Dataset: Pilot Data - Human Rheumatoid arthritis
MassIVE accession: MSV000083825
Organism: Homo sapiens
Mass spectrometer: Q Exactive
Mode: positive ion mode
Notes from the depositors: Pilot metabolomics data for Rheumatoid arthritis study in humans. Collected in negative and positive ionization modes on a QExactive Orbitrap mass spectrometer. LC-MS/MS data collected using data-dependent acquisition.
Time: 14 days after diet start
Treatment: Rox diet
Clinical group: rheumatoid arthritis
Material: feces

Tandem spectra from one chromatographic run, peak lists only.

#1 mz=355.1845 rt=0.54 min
	55.9332 (4%)
	70.0654 (8%)
	84.0447 (4%)
	84.0809 (12%)
	116.0710 (4%)
	129.1023 (6%)
	130.0868 (5%)
	168.0654 (4%)
	182.0813 (7%)
	208.0221 (5%)
	355.1869 (100%)

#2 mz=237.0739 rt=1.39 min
	52.9170 (4%)
	84.0810 (11%)
	88.9597 (5%)
	120.0807 (10%)
	201.9219 (6%)
	213.9226 (11%)
	237.0730 (100%)

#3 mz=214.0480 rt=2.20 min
	57.9391 (2%)
	72.0812 (4%)
	86.0967 (4%)
	93.0223 (2%)
	112.0752 (2%)
	130.0651 (3%)
	146.0924 (3%)
	154.0654 (34%)
	163.0592 (2%)
	168.0809 (100%)
	168.1394 (4%)
	169.0891 (5%)
	170.0967 (4%)
	172.0758 (7%)
	196.0766 (6%)
	214.0480 (21%)

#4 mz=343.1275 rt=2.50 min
	70.0656 (20%)
	72.0813 (15%)
	84.0811 (17%)
	86.0966 (22%)
	116.0708 (7%)
	120.0807 (7%)
	129.1025 (8%)
	158.0580 (6%)
	158.1801 (6%)
	190.0472 (16%)
	229.1550 (12%)
	325.1173 (12%)
	343.1269 (100%)

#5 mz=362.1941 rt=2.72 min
	70.0655 (11%)
	72.0810 (8%)
	84.0810 (13%)
	86.0965 (11%)
	97.9008 (4%)
	110.0713 (6%)
	207.1261 (10%)
	225.9812 (5%)
	326.1415 (10%)
	362.1953 (100%)

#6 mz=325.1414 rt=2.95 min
	70.0653 (5%)
	72.0812 (6%)
	81.0701 (5%)
	81.8881 (5%)
	83.0857 (8%)
	84.0809 (14%)
	85.0848 (5%)
	86.0963 (6%)
	91.8649 (7%)
	107.0857 (5%)
	120.0808 (5%)
	123.0434 (6%)
	126.0914 (9%)
	245.0717 (6%)
	261.0418 (16%)
	294.2590 (5%)
	325.1383 (100%)

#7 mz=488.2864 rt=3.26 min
	83.0855 (4%)
	84.0808 (2%)
	86.0966 (3%)
	89.0597 (4%)
	110.0713 (9%)
	126.0914 (2%)
	133.0858 (3%)
	137.0606 (3%)
	168.1032 (3%)
	178.0976 (20%)
	180.1019 (9%)
	182.0828 (3%)
	184.1079 (6%)
	196.1081 (100%)
	221.7757 (2%)
	345.1451 (35%)
	346.1287 (2%)
	488.2883 (23%)

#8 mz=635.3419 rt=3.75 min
	72.0814 (3%)
	148.0733 (19%)
	168.1018 (3%)
	202.0838 (42%)
	204.0631 (10%)
	206.0794 (17%)
	262.0068 (3%)
	293.1847 (4%)
	327.1673 (22%)
	330.1495 (3%)
	331.1629 (100%)
	464.2722 (3%)
	592.1266 (3%)

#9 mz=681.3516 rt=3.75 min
	124.0761 (11%)
	166.0865 (22%)
	180.1025 (12%)
	192.1017 (100%)
	194.1178 (36%)
	204.1018 (29%)
	220.0968 (28%)
	264.0874 (19%)
	266.1028 (46%)
	291.1712 (12%)
	293.1876 (10%)
	301.1546 (37%)
	303.1699 (20%)
	317.1869 (20%)
	327.1724 (10%)
	343.1675 (9%)
	355.0832 (9%)
	389.1699 (17%)

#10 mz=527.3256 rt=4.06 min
	69.0958 (6%)
	126.0912 (9%)
	136.9009 (8%)
	150.0925 (7%)
	160.9259 (7%)
	184.8909 (7%)
	218.9077 (7%)
	306.9366 (7%)
	328.2025 (11%)
	342.2177 (100%)
	370.2137 (10%)
	384.2272 (29%)
	388.2224 (10%)
	402.2396 (18%)
	510.7533 (7%)
	527.3281 (55%)

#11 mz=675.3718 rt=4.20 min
	148.0734 (13%)
	190.0831 (16%)
	202.0835 (30%)
	234.1715 (6%)
	253.0937 (7%)
	256.9561 (6%)
	258.1105 (48%)
	310.8695 (6%)
	315.1674 (30%)
	383.1942 (100%)
	427.9111 (7%)
	464.1139 (7%)
	569.0729 (7%)
	617.3241 (8%)

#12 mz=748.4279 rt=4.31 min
	60.0448 (5%)
	152.0704 (7%)
	180.1019 (100%)
	221.1201 (6%)
	296.2319 (6%)
	305.1874 (7%)
	331.1646 (20%)
	451.9683 (7%)
	456.2508 (13%)

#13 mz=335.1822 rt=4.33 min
	67.9495 (2%)
	69.0703 (4%)
	80.0497 (8%)
	159.1164 (3%)
	166.0862 (6%)
	182.8657 (3%)
	210.1126 (7%)
	335.1833 (100%)

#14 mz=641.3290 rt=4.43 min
	168.8061 (2%)
	180.1023 (8%)
	212.0658 (35%)
	220.1714 (2%)
	224.0658 (100%)
	241.9203 (2%)
	242.0755 (2%)
	248.9813 (2%)
	273.2024 (2%)
	295.1393 (4%)
	315.1679 (20%)
	335.1530 (2%)
	337.1500 (73%)
	349.1502 (10%)
	355.1598 (14%)
	514.2485 (2%)
	621.3225 (3%)
	641.3247 (5%)

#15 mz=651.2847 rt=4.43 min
	154.8784 (8%)
	180.1022 (56%)
	248.1143 (9%)
	333.1262 (9%)
	347.1059 (11%)
	359.1057 (18%)
	365.1164 (100%)
	472.1904 (9%)
	651.2861 (16%)

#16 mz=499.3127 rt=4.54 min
	119.0581 (74%)
	166.1474 (7%)
	299.2350 (100%)
	359.2554 (58%)
	386.9985 (7%)
	439.2930 (46%)
	499.3135 (86%)

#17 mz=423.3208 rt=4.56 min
	81.9689 (5%)
	107.0854 (7%)
	109.1011 (10%)
	173.1318 (8%)
	187.1476 (14%)
	201.1643 (11%)
	258.9969 (5%)
	318.8723 (5%)
	351.2244 (5%)
	423.3206 (100%)

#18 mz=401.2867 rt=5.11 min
	95.0860 (7%)
	115.0367 (30%)
	171.0837 (5%)
	318.3741 (5%)
	401.2883 (100%)

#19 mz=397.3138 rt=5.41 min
	81.0701 (61%)
	93.0700 (50%)
	95.0856 (75%)
	107.0851 (64%)
	109.1011 (45%)
	119.0855 (64%)
	121.1012 (100%)
	145.1009 (71%)
	147.1170 (66%)
	161.1322 (75%)
	199.1486 (48%)
	213.1627 (56%)
	215.1805 (44%)
	227.1803 (50%)
	246.9569 (44%)
	255.2111 (67%)
	341.2851 (43%)
	376.4567 (44%)

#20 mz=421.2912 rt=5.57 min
	86.9046 (5%)
	103.9419 (6%)
	122.1407 (5%)
	146.9818 (8%)
	159.1166 (7%)
	245.2946 (5%)
	361.2711 (11%)
	380.1068 (5%)
	421.2924 (100%)

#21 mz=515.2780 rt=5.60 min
	107.1385 (6%)
	110.9727 (6%)
	116.9718 (7%)
	185.0114 (14%)
	189.0058 (12%)
	203.0211 (45%)
	413.1991 (15%)
	415.2143 (100%)
	433.2217 (15%)
	442.8589 (7%)
	469.2474 (12%)

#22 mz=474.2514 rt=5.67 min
	153.0416 (8%)
	168.0243 (9%)
	189.0060 (9%)
	203.0208 (32%)
	283.1013 (7%)
	325.1473 (8%)
	339.1626 (16%)
	341.1771 (18%)
	357.1718 (27%)
	359.1888 (26%)
	378.1833 (8%)
	399.1807 (10%)
	411.1805 (8%)
	413.1994 (39%)
	415.2142 (100%)
	433.2223 (67%)
	451.2300 (37%)
	469.2461 (86%)

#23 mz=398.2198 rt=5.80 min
	131.0002 (17%)
	170.9950 (21%)
	174.9903 (42%)
	185.0107 (48%)
	189.0057 (100%)
	199.0262 (31%)
	203.0215 (56%)
	213.0419 (19%)
	215.0576 (55%)
	217.0536 (29%)
	271.0841 (66%)
	273.0781 (18%)
	289.0950 (18%)
	299.1162 (52%)
	337.1681 (17%)
	339.1836 (37%)
	373.1890 (28%)
	375.1826 (25%)

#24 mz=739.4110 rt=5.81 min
	176.9165 (5%)
	321.2105 (5%)
	335.1899 (5%)
	339.2196 (11%)
	353.1973 (5%)
	357.2311 (9%)
	419.1181 (4%)
	421.1357 (46%)
	437.1289 (6%)
	439.1459 (83%)
	451.1081 (11%)
	453.1250 (7%)
	457.1568 (100%)
	469.1191 (9%)
	471.1324 (5%)
	475.1700 (5%)
	480.1831 (5%)
	585.6959 (4%)

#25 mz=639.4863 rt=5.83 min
	321.2099 (38%)
	339.2207 (100%)
	357.2313 (70%)
	375.2418 (7%)
	380.2472 (2%)
	639.4873 (7%)

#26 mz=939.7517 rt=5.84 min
	56.0877 (1%)
	82.9251 (1%)
	96.0316 (1%)
	114.8517 (1%)
	136.1344 (1%)
	277.0906 (1%)
	292.0786 (1%)
	321.2099 (27%)
	331.3615 (1%)
	339.2209 (100%)
	357.2314 (82%)
	375.2419 (11%)
	380.2476 (3%)
	445.7025 (2%)
	639.4875 (24%)
	697.7947 (2%)

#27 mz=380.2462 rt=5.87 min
	131.0001 (4%)
	170.9947 (4%)
	171.0313 (3%)
	174.9897 (11%)
	181.0524 (3%)
	185.0113 (11%)
	189.0055 (27%)
	195.0678 (3%)
	199.0265 (12%)
	203.0212 (15%)
	213.0425 (6%)
	227.0576 (3%)
	321.2103 (36%)
	337.1671 (7%)
	339.1828 (20%)
	339.2202 (100%)
	357.2315 (62%)
	375.2414 (5%)

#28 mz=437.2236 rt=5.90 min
	147.1160 (5%)
	173.0106 (6%)
	203.0208 (8%)
	215.0581 (7%)
	238.0667 (5%)
	252.0792 (6%)
	266.0978 (5%)
	271.0842 (7%)
	295.8435 (7%)
	332.1806 (11%)
	337.1810 (8%)
	350.1881 (6%)
	355.1895 (10%)
	373.1886 (44%)
	378.1851 (13%)
	395.2558 (63%)
	396.2043 (7%)
	396.2589 (100%)

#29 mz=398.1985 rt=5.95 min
	132.9957 (14%)
	160.9907 (14%)
	175.0060 (30%)
	176.9852 (19%)
	179.0007 (17%)
	187.0062 (21%)
	189.0220 (19%)
	191.0011 (53%)
	191.0372 (11%)
	203.0376 (15%)
	205.0166 (31%)
	217.0532 (95%)
	273.0793 (72%)
	286.0863 (25%)
	291.0908 (25%)
	301.1108 (25%)
	357.1732 (23%)
	375.1844 (100%)

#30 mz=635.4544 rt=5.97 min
	337.2047 (44%)
	355.2156 (100%)
	373.2261 (15%)
	378.2315 (3%)
	635.4558 (11%)

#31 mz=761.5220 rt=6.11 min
	94.1321 (4%)
	98.9754 (31%)
	101.0529 (3%)
	114.8788 (4%)
	116.9861 (19%)
	134.0628 (4%)
	134.9966 (4%)
	143.1845 (4%)
	216.9881 (4%)
	235.8049 (4%)
	335.2265 (12%)
	359.2198 (4%)
	363.2211 (5%)
	377.2366 (100%)
	423.2418 (11%)
	459.0940 (5%)
	538.3317 (4%)

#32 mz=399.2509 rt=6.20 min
	115.9643 (9%)
	125.0209 (10%)
	317.1788 (18%)
	333.0279 (5%)
	399.2508 (100%)

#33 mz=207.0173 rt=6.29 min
	84.9458 (1%)
	102.9563 (1%)
	115.9641 (100%)
	116.9720 (4%)
	133.9747 (43%)
	138.9799 (2%)
	142.9748 (1%)
	156.9907 (5%)
	165.9909 (9%)
	184.0016 (22%)

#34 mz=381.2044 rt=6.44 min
	116.9721 (35%)
	131.0000 (14%)
	158.9951 (24%)
	170.9950 (19%)
	173.0107 (34%)
	174.9899 (62%)
	177.0052 (25%)
	185.0107 (19%)
	187.0270 (16%)
	189.0056 (69%)
	195.0680 (17%)
	199.0264 (18%)
	203.0216 (25%)
	297.1352 (14%)
	299.1522 (21%)
	317.1625 (100%)
	335.1724 (74%)
	353.1839 (18%)

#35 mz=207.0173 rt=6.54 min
	84.9456 (1%)
	115.9641 (100%)
	116.9720 (4%)
	133.9747 (46%)
	138.9802 (2%)
	142.9748 (1%)
	156.9908 (5%)
	165.9911 (9%)
	184.0016 (21%)

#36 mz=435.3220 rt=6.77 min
	55.0548 (6%)
	81.0697 (6%)
	84.0982 (6%)
	91.8713 (5%)
	95.0858 (10%)
	112.9999 (6%)
	240.9031 (7%)
	375.2507 (12%)
	435.3236 (100%)

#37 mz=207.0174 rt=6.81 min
	84.9457 (1%)
	115.9641 (100%)
	116.9718 (4%)
	133.9746 (45%)
	138.9799 (2%)
	142.9750 (2%)
	156.9906 (5%)
	165.9910 (9%)
	184.0016 (20%)
	207.0176 (1%)

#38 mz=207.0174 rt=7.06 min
	115.9641 (100%)
	116.9719 (4%)
	133.9746 (44%)
	138.9798 (1%)
	142.9749 (1%)
	156.9906 (6%)
	165.1139 (1%)
	165.9909 (9%)
	184.0016 (22%)

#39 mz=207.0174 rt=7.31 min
	115.9641 (100%)
	116.9718 (4%)
	124.0868 (1%)
	133.9746 (42%)
	138.9801 (2%)
	156.9906 (5%)
	165.1137 (2%)
	165.9911 (10%)
	184.0015 (19%)
	207.0182 (1%)

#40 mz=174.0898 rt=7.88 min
	58.9026 (4%)
	69.9222 (4%)
	76.0000 (4%)
	92.0370 (12%)
	111.0554 (6%)
	133.0633 (24%)
	157.1894 (5%)
	174.0901 (100%)

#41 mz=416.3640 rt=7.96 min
	73.0238 (3%)
	102.0968 (3%)
	130.0839 (3%)
	150.0675 (29%)
	151.0756 (100%)
	152.0828 (9%)
	177.0914 (6%)
	191.1069 (30%)
	198.8974 (3%)
	260.8930 (3%)
	416.3652 (97%)

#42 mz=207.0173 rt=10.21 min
	83.0605 (1%)
	84.9457 (1%)
	102.9562 (1%)
	115.9641 (100%)
	116.9719 (4%)
	124.0870 (3%)
	133.9746 (43%)
	138.9800 (2%)
	142.9747 (1%)
	148.0869 (2%)
	156.9906 (6%)
	165.1135 (3%)
	165.9910 (9%)
	184.0015 (19%)
